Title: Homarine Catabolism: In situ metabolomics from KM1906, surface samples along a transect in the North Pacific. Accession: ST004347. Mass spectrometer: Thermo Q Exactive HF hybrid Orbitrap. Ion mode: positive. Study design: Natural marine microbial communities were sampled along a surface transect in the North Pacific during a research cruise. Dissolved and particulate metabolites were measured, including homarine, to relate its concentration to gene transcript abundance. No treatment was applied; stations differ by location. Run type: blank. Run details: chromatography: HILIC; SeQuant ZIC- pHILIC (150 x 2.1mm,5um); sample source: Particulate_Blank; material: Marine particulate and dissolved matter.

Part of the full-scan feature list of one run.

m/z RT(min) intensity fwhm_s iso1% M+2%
152.983 11.02 2.8e6 25 2 76
115.958 11.02 9.0e5 27 - -
170.994 11.02 8.6e5 24 13 81
198.004 11.02 7.7e5 21 - -
95.044 11.02 5.3e5 36 - -
608.059 11.02 5.1e5 68 - -
73.077 11.02 5.0e5 4 - -
153.984 11.02 3.9e5 22 - -
82.538 11.02 3.7e5 60 - -
103.051 11.02 2.4e5 15 - -
580.559 11.02 2.0e5 23 - -
99.056 11.03 2.1e5 5 - -
200.008 11.05 5.5e5 17 - -
156.978 11.05 4.9e5 19 - -
168.954 11.05 2.1e5 27 - -
117.114 11.06 1.2e6 5 - -
153.090 11.06 7.6e5 5 - -
60.058 11.06 6.6e5 20 - -
155.087 11.06 2.4e5 5 - -
156.984 11.11 2.1e6 27 5 32
166.957 11.11 5.4e5 28 - -
168.961 11.11 4.6e5 26 - -
174.995 11.11 3.0e5 24 - -
170.958 11.11 3.0e5 22 - -
60.064 11.12 1.9e6 20 3 -
198.011 11.12 1.3e6 39 - -
157.074 11.12 8.5e5 10 7 -
289.929 11.12 8.1e5 11 29 62
287.932 11.12 5.2e5 10 25 -
209.987 11.12 4.7e5 24 - -
111.069 11.12 3.4e5 10 - -
117.955 11.12 3.3e5 17 - -
211.984 11.12 3.1e5 20 - -
252.904 11.12 3.1e5 10 - -
250.907 11.12 2.6e5 8 - -
293.931 11.12 2.5e5 5 - -
182.033 11.14 4.8e6 8 10 44
141.006 11.14 3.0e6 10 3 48
159.017 11.14 9.5e5 10 10 43
142.007 11.14 4.0e5 8 - -
99.980 11.14 2.5e5 13 - -
186.028 11.14 2.1e5 11 - -
257.990 11.15 2.7e5 4 25 80
198.997 11.17 6.8e5 8 - -
93.074 11.17 6.0e5 6 - -
117.114 11.17 5.9e5 6 - -
200.994 11.17 4.5e5 6 19 20
214.975 11.17 3.7e5 10 16 49
132.077 11.17 3.5e5 9 - -
240.023 11.18 4.3e5 15 21 45
165.071 11.18 4.3e5 165 - -
269.011 11.18 3.9e5 19 - -
126.041 11.20 2.2e5 164 - -
82.014 11.21 2.5e6 166 - -
140.004 11.21 5.4e5 16 - -
158.015 11.21 4.8e5 17 - -
84.012 11.21 4.2e5 38 - -
313.000 11.23 5.6e5 18 30 30
164.067 11.24 1.4e7 166 11 15
367.094 11.24 4.2e6 83 6 -
139.018 11.24 4.2e6 165 4 1
124.041 11.24 4.0e6 166 6 1
181.031 11.24 3.5e6 17 - -
197.009 11.24 1.2e6 21 - -
183.029 11.24 8.9e5 22 - -
199.042 11.24 6.6e5 18 - -
180.045 11.24 4.8e5 166 - -
116.002 11.24 2.5e5 128 - -
201.039 11.24 2.1e5 18 - -
84.045 11.24 2.0e5 8 - -
123.041 11.26 3.1e7 166 4 15
141.051 11.26 5.3e6 167 4 14
147.076 11.26 1.6e6 8 6 -
130.050 11.26 9.0e5 7 7 -
239.021 11.26 7.2e5 16 - -
142.052 11.26 6.3e5 166 - -
92.037 11.26 6.0e5 37 - -
286.113 11.26 4.1e5 8 - -
155.982 11.27 9.4e5 23 - -
309.041 11.27 6.8e5 106 - -
83.015 11.27 3.5e5 165 - -
231.983 11.27 3.0e5 16 - -
241.019 11.27 2.9e5 16 - -
237.987 11.27 2.1e5 17 - -
97.992 11.29 3.8e6 166 - -
225.021 11.29 9.2e5 17 23 27
102.022 11.29 2.7e5 27 - -
95.044 11.40 4.2e5 10 - -
106.050 11.44 6.1e5 10 - -
124.087 11.46 3.1e5 315 - -
88.076 11.47 3.2e5 166 - -
146.093 11.47 2.2e5 12 - -
171.113 11.53 3.0e5 169 - -
247.167 11.53 2.4e5 171 - -
95.044 11.59 4.5e5 18 - -
365.106 11.64 2.0e5 10 - -
104.071 11.66 8.8e5 38 - -
377.146 11.66 5.0e5 11 - -
360.150 11.66 4.5e5 14 15 -
377.133 11.66 2.5e5 13 12 -
